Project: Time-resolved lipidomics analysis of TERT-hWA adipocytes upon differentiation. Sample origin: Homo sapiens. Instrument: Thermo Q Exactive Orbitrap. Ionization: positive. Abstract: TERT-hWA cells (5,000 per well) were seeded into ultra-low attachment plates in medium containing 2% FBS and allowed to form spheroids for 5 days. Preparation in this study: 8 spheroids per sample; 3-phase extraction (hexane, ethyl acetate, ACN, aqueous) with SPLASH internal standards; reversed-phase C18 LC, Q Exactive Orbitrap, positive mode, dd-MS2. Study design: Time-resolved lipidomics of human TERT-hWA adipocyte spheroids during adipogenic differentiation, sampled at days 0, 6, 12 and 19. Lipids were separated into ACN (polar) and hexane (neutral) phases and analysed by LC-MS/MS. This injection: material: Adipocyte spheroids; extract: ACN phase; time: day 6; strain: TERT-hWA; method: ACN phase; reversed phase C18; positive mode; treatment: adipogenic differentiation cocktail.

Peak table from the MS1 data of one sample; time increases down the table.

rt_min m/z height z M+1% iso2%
2.21 367.209 8.6e4 - - -
2.21 362.254 7.0e4 - - -
2.21 362.866 4.8e4 - - -
2.21 298.274 3.4e4 - - -
2.21 283.190 2.0e4 - - -
2.25 269.209 1.1e5 - - -
2.25 258.279 1.1e5 - - -
2.25 480.354 7.6e4 - - -
2.25 253.216 5.5e4 - - -
2.25 466.374 5.3e4 - - -
2.25 340.248 4.6e4 - - -
2.25 391.108 4.1e4 - - -
2.25 436.797 2.5e4 - - -
2.25 276.232 1.8e4 - - -
2.25 326.254 1.8e4 - - -
2.25 266.196 1.6e4 - - -
2.30 288.922 1.3e5 - - -
2.30 261.243 1.2e5 - - -
2.30 422.348 1.1e5 - - -
2.30 306.852 1.1e5 - - -
2.30 526.294 7.9e4 - - -
2.30 278.269 7.4e4 - - -
2.30 852.568 7.2e4 - - -
2.30 307.304 3.0e4 - - -
2.34 507.369 1.3e5 - - -
2.34 376.285 1.3e5 - - -
2.34 284.870 1.2e5 - - -
2.34 808.542 1.0e5 - - -
2.34 452.278 8.2e4 - - -
2.34 529.383 6.8e4 - - -
2.34 470.351 5.3e4 - - -
2.34 313.215 5.0e4 - - -
2.34 542.427 4.3e4 - - -
2.34 558.403 3.1e4 - - -
2.34 644.831 2.0e4 - - -
2.38 378.322 1.3e5 - - -
2.38 485.357 1.2e5 - - -
2.38 350.290 7.1e4 - - -
2.38 420.260 6.1e4 - - -
2.38 498.400 4.7e4 - - -
2.38 536.390 3.9e4 - - -
2.38 514.377 3.5e4 - - -
2.38 375.844 2.4e4 - - -
2.38 261.110 2.1e4 - - -
2.43 304.895 1.3e5 - - -
2.43 764.516 1.1e5 - - -
2.43 628.463 4.6e4 - - -
2.43 334.295 3.7e4 - - -
2.43 394.296 3.7e4 - - -
2.43 388.342 2.4e4 - - -
2.43 462.147 1.9e4 - - -
2.43 271.115 1.9e4 - - -
2.47 720.490 1.1e5 - - -
2.47 530.405 8.6e4 - - -
2.47 429.319 8.1e4 - - -
2.47 356.910 7.1e4 - - -
2.47 454.374 4.6e4 - - -
2.47 492.364 3.7e4 - - -
2.47 566.814 2.5e4 - - -
2.47 504.784 2.3e4 - - -
2.47 360.238 2.1e4 - - -
2.47 554.785 1.8e4 - - -
2.52 488.268 8.1e4 - - -
2.52 584.438 5.9e4 - - -
2.52 412.306 4.4e4 - - -
2.56 820.600 1.1e5 - - -
2.56 342.300 7.6e4 - - -
2.56 356.389 6.4e4 - - -
2.56 520.341 6.3e4 - - -
2.56 309.204 4.9e4 - - -
2.56 336.290 4.5e4 - - -
2.56 746.563 4.0e4 - - -
2.56 324.290 3.2e4 - - -
2.56 410.348 3.1e4 - - -
2.56 293.248 2.5e4 - - -
2.56 295.152 1.9e4 - - -
2.56 313.235 1.8e4 - - -
2.56 376.233 1.8e4 - - -
2.60 540.412 8.7e4 - - -
2.60 376.342 8.1e4 - - -
2.60 368.280 6.6e4 - - -
2.60 397.294 6.5e4 - - -
2.60 424.897 6.3e4 - - -
2.60 340.248 6.0e4 - - -
2.60 341.267 5.6e4 - - -
2.60 348.311 4.4e4 - - -
2.60 307.857 2.9e4 - - -
2.60 350.306 2.3e4 - - -
2.60 538.800 1.8e4 - - -
2.65 528.309 1.1e5 - - -
2.65 310.851 3.6e4 - - -
2.65 366.322 2.9e4 - - -
2.65 340.212 2.2e4 - - -
2.65 306.264 2.1e4 - - -
2.69 496.385 9.9e4 - - -
2.69 380.280 9.2e4 - - -
2.69 352.248 6.1e4 - - -
2.69 448.338 3.1e4 - - -
2.69 285.243 2.7e4 - - -
2.74 326.269 1.4e5 - - -
2.74 354.301 1.4e5 - - -
2.74 331.224 1.4e5 - - -
2.74 446.826 3.2e4 - - -
2.74 276.262 3.2e4 - - -
2.74 344.280 2.9e4 - - -
2.74 307.190 2.5e4 - - -
2.74 271.170 2.1e4 - - -
2.74 500.787 2.0e4 - - -
2.74 298.245 1.8e4 - - -
2.78 452.358 1.3e5 - - -
2.78 703.540 2.4e4 - - -
2.78 323.190 2.1e4 - - -
2.78 488.798 1.9e4 - - -
2.83 515.384 5.8e4 - - -
2.83 482.370 4.5e4 - - -
2.83 516.389 4.4e4 - - -
2.83 266.139 2.7e4 - - -
2.83 290.135 2.2e4 - - -
2.83 290.233 1.9e4 - - -
2.83 391.107 1.8e4 - - -
2.83 276.181 1.8e4 - - -
2.87 452.337 1.1e5 1 33 -
2.87 508.342 4.9e4 - - -
2.87 472.364 3.4e4 - - -
2.87 790.589 3.0e4 - - -
2.87 424.306 2.1e4 - - -
2.91 380.199 4.3e4 - - -
2.91 395.277 3.9e4 - - -
2.91 418.353 3.8e4 - - -
2.91 436.364 3.8e4 - - -
2.91 364.176 2.3e4 - - -
2.91 392.265 2.2e4 - - -
2.91 276.217 2.1e4 - - -
2.91 514.814 2.1e4 - - -
2.91 360.209 1.9e4 - - -
2.91 554.786 1.8e4 - - -
2.91 253.142 1.6e4 - - -
2.96 619.445 7.0e4 1 33 -
2.96 378.300 5.6e4 - - -
2.96 315.232 4.0e4 - - -
2.96 385.154 3.8e4 - - -
2.96 318.166 2.8e4 - - -
2.96 428.338 2.6e4 - - -
3.00 648.424 7.6e4 1 39 -
3.00 702.537 5.3e4 - - -
3.00 374.839 4.4e4 - - -
3.05 292.212 2.2e4 - - -
3.09 399.358 1.1e5 - - -
3.09 428.374 3.9e4 - - -
3.09 659.514 3.7e4 - - -
3.09 457.278 2.1e4 - - -
3.09 573.849 1.8e4 - - -
3.14 401.233 5.6e4 - - -
3.14 430.841 5.0e4 - - -
3.14 430.390 2.4e4 - - -
3.14 626.845 2.2e4 - - -
3.18 418.259 8.6e4 - - -
3.18 683.367 2.6e4 - - -
3.18 264.928 2.3e4 - - -
3.18 375.844 2.1e4 - - -
3.23 376.191 8.1e4 - - -
3.23 560.416 6.7e4 - - -
3.23 360.363 4.9e4 - - -
3.23 298.347 4.6e4 - - -
3.23 394.296 2.6e4 - - -
3.23 266.196 2.1e4 - - -
3.27 399.395 1.5e5 - - -
3.27 320.280 8.0e4 - - -
3.27 348.311 5.1e4 - - -
3.27 313.214 3.0e4 - - -
3.27 287.154 2.8e4 - - -
3.27 272.945 2.4e4 - - -
3.31 571.461 7.5e4 - - -
3.31 259.206 4.9e4 - - -
3.31 446.291 4.6e4 - - -
3.31 378.838 4.1e4 - - -
3.31 518.323 3.6e4 - - -
3.31 422.348 3.4e4 - - -
3.31 594.378 2.8e4 - - -
3.31 300.181 2.7e4 - - -
3.31 314.233 2.2e4 - - -
3.36 516.391 1.1e5 - - -
3.36 450.322 1.1e5 - - -
3.36 609.341 7.8e4 - - -
3.36 432.369 6.7e4 - - -
3.36 530.326 6.7e4 - - -
3.36 755.344 5.7e4 - - -
3.36 427.246 3.6e4 - - -
3.36 306.191 2.9e4 - - -
3.36 308.207 2.9e4 - - -
3.36 366.264 2.7e4 - - -
3.41 397.199 1.4e5 - - -
3.41 550.376 1.3e5 - - -
3.41 687.357 8.6e4 - - -
3.41 527.387 7.6e4 - - -
3.41 567.356 7.4e4 - - -
3.41 409.293 6.6e4 - - -
3.41 615.487 6.0e4 - - -
3.41 671.330 5.5e4 - - -
3.41 649.348 3.5e4 - - -
3.41 356.316 3.1e4 - - -
3.41 528.437 3.0e4 - - -
3.41 622.409 2.2e4 - - -
3.41 538.800 2.1e4 - - -
3.41 399.178 1.9e4 - - -
3.45 430.265 2.8e4 - - -
3.45 252.181 2.7e4 - - -
3.50 509.335 1.3e5 - - -
3.50 472.363 1.1e5 - - -
3.50 486.346 1.1e5 - - -
3.50 466.411 5.0e4 - - -
3.50 404.266 3.0e4 - - -
3.50 313.162 2.8e4 - - -
3.50 355.282 2.6e4 - - -
3.50 284.207 2.5e4 - - -
3.50 634.802 2.4e4 - - -
3.50 601.440 2.2e4 - - -
3.54 311.256 1.2e5 - - -
3.54 330.337 6.7e4 - - -
3.54 658.405 4.2e4 - - -
3.54 290.233 2.3e4 - - -
3.59 446.348 4.6e4 - - -
3.63 395.356 1.2e5 - - -
3.63 422.384 1.1e5 - - -
3.63 659.287 1.0e5 - - -
3.63 637.305 7.8e4 - - -
3.63 377.326 6.1e4 - - -
3.63 284.222 2.4e4 - - -
3.68 351.330 9.0e4 - - -
3.68 539.320 5.0e4 - - -
3.68 432.799 3.3e4 - - -
3.72 428.338 1.1e5 - - -
3.72 333.300 9.7e4 - - -
3.72 456.230 9.3e4 1 31 -
3.72 411.172 4.7e4 - - -
3.72 389.269 2.5e4 - - -
3.81 441.300 2.5e4 - - -
3.86 716.552 1.3e5 - - -
3.86 614.332 7.8e4 - - -
3.86 293.173 2.4e4 - - -
3.86 320.244 2.1e4 - - -
3.94 372.882 8.6e4 - - -
3.94 524.375 7.9e4 - - -
3.94 508.857 5.9e4 - - -
3.94 344.316 4.2e4 - - -
3.99 446.347 1.4e5 - - -
3.99 516.369 1.2e5 - - -
3.99 440.870 9.8e4 - - -
3.99 474.378 8.8e4 - - -
3.99 384.311 6.7e4 - - -
3.99 492.885 4.6e4 - - -
3.99 498.827 4.6e4 - - -
3.99 451.325 4.5e4 - - -
3.99 334.295 3.9e4 - - -
3.99 495.834 3.5e4 - - -
3.99 253.216 3.4e4 - - -
3.99 486.798 3.1e4 - - -
3.99 280.097 2.9e4 - - -
3.99 375.844 2.8e4 - - -
3.99 401.411 2.7e4 - - -
4.03 425.267 1.1e5 - - -
4.03 360.851 5.3e4 - - -
4.03 418.810 4.6e4 - - -
4.03 280.248 3.6e4 - - -
4.03 261.221 3.4e4 - - -
4.08 447.249 1.0e5 - - -
4.08 356.353 4.9e4 - - -
4.08 299.258 4.8e4 - - -
4.08 408.260 2.8e4 - - -
4.08 684.804 2.6e4 - - -
4.12 375.273 1.2e5 - - -
4.12 457.277 2.9e4 - - -
4.17 676.455 1.0e5 1 47 -
4.17 620.776 4.1e4 - - -
4.17 275.237 2.9e4 - - -
4.17 297.279 2.4e4 - - -
4.21 422.348 3.8e4 - - -
4.21 330.228 2.6e4 - - -
4.26 427.246 3.0e4 - - -
4.26 308.207 2.7e4 - - -
4.26 428.374 2.4e4 - - -
4.30 323.190 2.5e4 - - -
4.30 446.826 2.3e4 - - -
4.34 399.395 6.7e4 - - -
4.34 504.369 5.5e4 - - -
4.34 376.319 5.4e4 - - -
4.34 354.337 5.2e4 - - -
4.34 310.913 2.5e4 - - -
4.34 318.243 2.3e4 - - -
4.34 356.389 2.2e4 - - -
4.39 358.332 7.7e4 - - -
4.39 371.101 7.5e4 - - -
4.39 330.300 5.2e4 - - -
4.39 385.379 4.9e4 - - -
4.39 378.334 3.5e4 - - -
4.39 335.256 3.1e4 - - -
4.39 392.265 2.4e4 - - -
4.39 514.876 2.3e4 - - -
4.39 283.152 2.1e4 - - -
4.48 441.300 7.2e4 - - -
4.52 391.342 6.0e4 - - -
4.52 252.181 2.7e4 - - -
4.57 355.227 6.2e4 - - -
4.57 282.279 4.5e4 - - -
4.57 344.207 2.8e4 - - -
4.57 709.825 2.0e4 - - -
4.61 425.305 8.9e4 - - -
4.66 964.714 6.5e4 - - -
4.66 635.490 3.2e4 - - -
4.70 347.316 7.7e4 - - -
4.70 394.294 4.3e4 - - -
4.70 273.139 3.6e4 - - -
4.70 369.298 3.1e4 - - -
4.70 538.800 3.1e4 - - -
4.70 651.867 2.8e4 - - -
4.70 453.861 2.7e4 - - -
4.75 386.326 1.3e5 - - -
4.75 352.233 3.4e4 - - -
4.75 678.470 3.3e4 - - -
4.75 388.255 3.2e4 - - -
4.75 306.191 2.9e4 - - -
4.75 293.173 2.8e4 - - -
4.79 409.313 7.1e4 - - -
4.79 480.390 3.0e4 - - -
4.79 278.269 2.8e4 - - -
4.79 299.147 2.5e4 - - -
4.83 577.745 8.5e4 3 125 -
4.83 325.271 6.8e4 - - -
4.88 363.253 1.3e5 1 28 -
4.88 832.636 1.2e5 - - -
4.88 563.069 1.1e5 - - -
4.88 385.235 8.7e4 - - -
4.88 430.409 4.6e4 - - -
4.88 385.351 4.3e4 - - -
4.88 566.815 3.2e4 - - -
4.88 280.097 3.1e4 - - -
4.88 564.814 2.8e4 - - -
4.88 344.316 2.5e4 - - -
4.92 548.394 1.2e5 - - -
4.92 488.374 4.1e4 - - -
4.92 450.380 3.9e4 - - -
4.92 414.868 3.4e4 - - -
4.92 604.790 3.1e4 - - -
4.92 376.233 3.0e4 - - -
4.92 644.832 2.9e4 - - -
4.92 251.000 2.8e4 - - -
4.92 294.264 2.7e4 - - -
4.92 340.212 2.6e4 - - -
4.92 307.857 2.4e4 - - -
4.96 788.610 1.4e5 - - -
4.96 791.560 1.3e5 2 70 -
4.96 533.718 1.1e5 3 141 -
5.01 744.584 1.5e5 - - -
5.01 519.043 1.1e5 - - -
5.01 416.813 5.8e4 - - -
5.01 385.873 3.6e4 - - -
5.01 288.253 2.5e4 - - -
5.05 356.279 1.1e5 - - -
5.05 392.337 6.4e4 - - -
5.05 406.352 5.9e4 - - -
5.05 399.251 5.8e4 - - -
5.05 442.827 4.5e4 - - -
5.05 928.505 3.6e4 - - -
5.05 466.411 3.5e4 - - -
5.05 285.131 3.4e4 - - -
5.05 422.304 3.4e4 - - -
5.10 700.557 1.4e5 - - -
5.10 299.258 3.2e4 - - -
5.10 313.236 3.1e4 - - -
5.10 672.526 3.1e4 - - -
5.10 283.226 2.7e4 - - -
5.14 340.394 1.1e5 - - -
5.14 498.828 3.1e4 - - -
5.14 329.157 2.7e4 - - -
5.14 688.763 2.6e4 - - -
5.19 927.502 6.0e4 - - -
5.19 317.886 4.2e4 - - -
5.19 776.807 4.0e4 - - -
5.19 280.212 3.5e4 - - -
5.19 330.264 3.3e4 - - -
5.19 381.341 3.1e4 - - -
5.19 283.152 2.6e4 - - -
5.23 362.363 8.3e4 - - -
5.23 466.330 6.7e4 - - -
5.23 911.529 4.5e4 - - -
5.23 906.573 4.1e4 - - -
5.23 538.800 3.5e4 - - -
5.23 378.212 3.1e4 - - -
5.28 612.505 1.3e5 - - -
5.28 473.382 8.5e4 - - -
5.28 377.269 6.0e4 - - -
5.28 339.288 4.3e4 - - -
5.32 327.142 2.6e4 - - -
5.32 323.147 2.5e4 - - -
5.37 399.266 4.2e4 - - -
5.37 392.266 3.9e4 - - -
5.37 262.253 3.8e4 - - -
5.37 348.238 3.4e4 - - -
5.37 319.284 3.2e4 - - -
5.37 385.154 2.6e4 - - -
